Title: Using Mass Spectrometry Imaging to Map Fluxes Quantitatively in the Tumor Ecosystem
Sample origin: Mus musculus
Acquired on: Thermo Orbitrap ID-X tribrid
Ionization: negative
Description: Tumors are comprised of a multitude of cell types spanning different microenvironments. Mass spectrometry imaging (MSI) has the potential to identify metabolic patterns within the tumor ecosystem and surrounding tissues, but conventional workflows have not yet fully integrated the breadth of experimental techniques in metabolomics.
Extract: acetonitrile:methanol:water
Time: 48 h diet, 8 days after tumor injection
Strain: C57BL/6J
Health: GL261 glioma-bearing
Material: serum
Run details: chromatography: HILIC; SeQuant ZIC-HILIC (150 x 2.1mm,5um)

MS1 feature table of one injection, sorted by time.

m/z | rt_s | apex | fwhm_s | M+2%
130.931 | 332 | 7.2e3 | 34 | -
205.160 | 332 | 5.5e3 | 51 | -
216.833 | 332 | 5.3e3 | 36 | -
196.867 | 332 | 4.8e3 | 19 | -
158.119 | 332 | 4.7e3 | 8 | -
294.182 | 332 | 3.8e3 | 45 | -
405.106 | 332 | 3.2e3 | 10 | -
203.052 | 332 | 2.9e3 | 10 | -
87.009 | 334 | 8.7e4 | 15 | 3
94.982 | 334 | 3.7e4 | 30 | -
214.833 | 334 | 2.6e4 | 27 | -
212.835 | 334 | 2.1e4 | 32 | -
378.081 | 334 | 1.3e4 | 6 | -
164.039 | 334 | 1.3e4 | 10 | -
119.017 | 334 | 1.1e4 | 15 | -
114.936 | 334 | 8.0e3 | 30 | -
238.020 | 334 | 6.6e3 | 15 | -
384.101 | 334 | 5.8e3 | 8 | -
194.869 | 334 | 3.8e3 | 26 | -
91.040 | 334 | 3.0e3 | 53 | -
357.078 | 336 | 1.0e5 | 11 | 7
174.018 | 336 | 7.7e4 | 10 | -
351.058 | 336 | 7.0e4 | 11 | 11
90.019 | 336 | 5.6e4 | 11 | -
115.004 | 336 | 4.6e4 | 17 | 4
354.067 | 336 | 1.8e4 | 11 | -
136.863 | 336 | 1.4e4 | 15 | -
379.060 | 336 | 1.1e4 | 9 | -
356.074 | 336 | 1.1e4 | 11 | -
105.936 | 336 | 1.0e4 | 19 | -
183.049 | 336 | 8.5e3 | 13 | -
365.064 | 336 | 7.6e3 | 8 | -
163.042 | 336 | 7.5e3 | 13 | -
359.043 | 336 | 5.6e3 | 8 | -
262.123 | 336 | 5.6e3 | 10 | -
361.091 | 336 | 4.9e3 | 8 | -
367.052 | 336 | 4.1e3 | 11 | -
253.005 | 336 | 4.1e3 | 13 | -
68.996 | 336 | 3.9e3 | 87 | -
238.023 | 336 | 3.6e3 | 11 | -
183.051 | 336 | 3.5e3 | 8 | -
179.034 | 336 | 3.0e3 | 13 | -
351.312 | 336 | 3.0e3 | 30 | -
132.929 | 336 | 3.0e3 | 34 | -
132.868 | 338 | 9.0e4 | 13 | -
134.866 | 338 | 8.5e4 | 13 | -
115.004 | 338 | 5.2e4 | 11 | 4
175.028 | 338 | 2.5e4 | 15 | 39
181.049 | 338 | 2.2e4 | 13 | -
363.098 | 338 | 1.9e4 | 11 | -
356.976 | 338 | 1.3e4 | 13 | -
175.031 | 338 | 1.3e4 | 11 | -
119.018 | 338 | 1.2e4 | 11 | -
355.071 | 338 | 1.2e4 | 11 | -
89.026 | 338 | 1.1e4 | 25 | -
360.088 | 338 | 1.0e4 | 11 | -
181.052 | 338 | 8.2e3 | 11 | -
362.996 | 338 | 6.0e3 | 15 | -
253.002 | 338 | 5.9e3 | 15 | -
362.094 | 338 | 5.2e3 | 9 | -
434.954 | 338 | 5.1e3 | 11 | -
234.992 | 338 | 4.4e3 | 15 | -
197.007 | 338 | 4.2e3 | 9 | -
259.022 | 338 | 3.9e3 | 13 | -
278.999 | 338 | 3.9e3 | 8 | -
178.031 | 338 | 3.9e3 | 13 | -
373.072 | 338 | 3.4e3 | 11 | -
241.012 | 338 | 2.9e3 | 8 | -
99.045 | 338 | 2.9e3 | 53 | -
130.089 | 340 | 1.1e4 | 17 | -
337.000 | 340 | 5.6e3 | 13 | -
330.980 | 340 | 5.6e3 | 17 | -
105.937 | 340 | 5.2e3 | 49 | -
88.013 | 340 | 4.9e3 | 11 | -
352.962 | 340 | 3.6e3 | 9 | -
187.092 | 342 | 7.2e4 | 11 | -
96.960 | 342 | 1.5e4 | 47 | -
102.056 | 342 | 1.0e4 | 13 | -
155.948 | 342 | 6.6e3 | 11 | -
184.082 | 342 | 4.7e3 | 11 | -
135.045 | 342 | 4.6e3 | 90 | -
92.022 | 342 | 4.4e3 | 55 | -
186.088 | 342 | 3.9e3 | 11 | -
181.073 | 342 | 3.7e3 | 9 | -
150.002 | 342 | 3.6e3 | 24 | -
473.847 | 342 | 3.3e3 | 13 | -
100.986 | 342 | 3.2e3 | 11 | -
184.084 | 342 | 3.2e3 | 9 | -
166.055 | 344 | 1.2e5 | 13 | -
232.925 | 344 | 6.7e4 | 9 | -
96.978 | 344 | 3.4e4 | 17 | -
292.892 | 344 | 3.4e4 | 9 | -
310.903 | 344 | 2.5e4 | 9 | -
194.940 | 344 | 2.0e4 | 11 | -
173.958 | 344 | 1.8e4 | 9 | -
474.844 | 344 | 1.6e4 | 9 | 28
155.947 | 344 | 1.6e4 | 9 | -
181.071 | 344 | 1.3e4 | 17 | -
235.954 | 344 | 1.0e4 | 9 | -
414.877 | 344 | 9.5e3 | 9 | -
194.906 | 344 | 7.8e3 | 11 | -
177.034 | 344 | 7.6e3 | 11 | -
156.944 | 344 | 6.8e3 | 9 | -
176.929 | 344 | 6.8e3 | 13 | -
77.970 | 344 | 6.6e3 | 36 | -
370.869 | 344 | 6.5e3 | 11 | -
145.051 | 344 | 5.8e3 | 91 | -
332.884 | 344 | 5.2e3 | 9 | -
85.030 | 344 | 5.0e3 | 43 | -
176.931 | 344 | 4.9e3 | 9 | -
293.891 | 344 | 4.6e3 | 9 | -
194.908 | 344 | 3.8e3 | 11 | -
294.890 | 344 | 3.6e3 | 13 | -
236.929 | 344 | 3.0e3 | 9 | -
93.010 | 344 | 3.0e3 | 36 | -
95.980 | 347 | 6.5e4 | 47 | -
93.002 | 347 | 6.4e4 | 47 | -
185.076 | 347 | 3.7e4 | 7 | -
134.866 | 347 | 2.0e4 | 11 | -
194.942 | 347 | 1.3e4 | 11 | -
173.095 | 347 | 1.0e4 | 11 | -
234.923 | 347 | 8.3e3 | 22 | -
112.988 | 347 | 6.5e3 | 59 | -
118.041 | 347 | 6.5e3 | 9 | -
78.967 | 347 | 6.0e3 | 42 | -
91.024 | 347 | 5.1e3 | 40 | -
91.031 | 349 | 8.2e4 | 13 | -
75.962 | 349 | 1.2e4 | 49 | -
305.010 | 349 | 8.2e3 | 11 | -
255.226 | 349 | 7.9e3 | 15 | -
445.006 | 349 | 7.8e3 | 11 | -
158.035 | 349 | 3.6e3 | 11 | -
234.926 | 349 | 3.3e3 | 40 | -
367.028 | 351 | 4.2e4 | 9 | -
145.030 | 351 | 7.9e3 | 15 | -
364.018 | 351 | 6.1e3 | 9 | -
145.032 | 351 | 4.7e3 | 13 | -
199.064 | 351 | 3.5e3 | 15 | -
365.021 | 351 | 3.4e3 | 9 | -
248.073 | 353 | 1.1e5 | 11 | -
78.959 | 353 | 6.7e4 | 19 | -
201.071 | 353 | 4.6e4 | 11 | -
174.957 | 353 | 2.6e4 | 26 | -
195.051 | 353 | 2.5e4 | 9 | 15
289.050 | 353 | 2.0e4 | 11 | -
185.081 | 353 | 1.0e4 | 13 | -
198.061 | 353 | 9.7e3 | 11 | -
475.135 | 353 | 9.6e3 | 9 | -
158.034 | 353 | 9.5e3 | 13 | -
195.053 | 353 | 9.3e3 | 11 | -
245.062 | 353 | 8.9e3 | 17 | -
118.043 | 353 | 6.5e3 | 9 | -
93.009 | 353 | 6.4e3 | 61 | -
245.043 | 353 | 6.4e3 | 9 | -
200.068 | 353 | 6.3e3 | 13 | -
413.116 | 353 | 6.3e3 | 9 | -
393.142 | 353 | 5.2e3 | 9 | -
198.063 | 353 | 5.2e3 | 9 | -
242.052 | 353 | 5.1e3 | 17 | -
366.032 | 353 | 5.0e3 | 11 | -
247.071 | 353 | 4.8e3 | 13 | -
216.038 | 353 | 4.5e3 | 9 | -
200.070 | 353 | 4.4e3 | 11 | -
199.066 | 353 | 4.3e3 | 13 | -
244.058 | 353 | 4.2e3 | 11 | -
246.065 | 353 | 4.0e3 | 37 | -
286.041 | 353 | 3.8e3 | 11 | -
325.187 | 353 | 3.8e3 | 13 | -
120.987 | 353 | 3.7e3 | 11 | -
479.261 | 353 | 3.6e3 | 15 | -
288.054 | 353 | 3.6e3 | 13 | -
135.047 | 353 | 3.6e3 | 13 | -
207.058 | 353 | 3.5e3 | 15 | -
396.164 | 353 | 3.2e3 | 11 | -
209.030 | 353 | 3.1e3 | 51 | -
179.057 | 355 | 1.2e5 | 9 | -
123.049 | 355 | 1.2e5 | 9 | -
183.070 | 355 | 1.2e5 | 11 | -
91.031 | 355 | 1.1e5 | 13 | -
136.052 | 355 | 1.0e5 | 9 | -
373.127 | 355 | 1.0e5 | 11 | -
368.151 | 355 | 9.2e4 | 9 | -
90.019 | 355 | 8.2e4 | 11 | -
223.050 | 355 | 6.7e4 | 9 | -
378.144 | 355 | 6.5e4 | 13 | -
375.133 | 355 | 6.2e4 | 11 | -
104.035 | 355 | 6.1e4 | 11 | -
181.063 | 355 | 5.8e4 | 9 | -
370.157 | 355 | 5.6e4 | 11 | -
374.130 | 355 | 5.5e4 | 11 | -
365.140 | 355 | 4.9e4 | 11 | -
101.025 | 355 | 4.5e4 | 11 | -
367.147 | 355 | 4.0e4 | 9 | -
180.060 | 355 | 3.7e4 | 11 | -
146.046 | 355 | 3.4e4 | 11 | -
71.014 | 355 | 3.3e4 | 11 | -
102.028 | 355 | 3.1e4 | 11 | -
366.144 | 355 | 2.7e4 | 13 | -
164.056 | 355 | 2.5e4 | 11 | -
565.231 | 355 | 2.4e4 | 11 | -
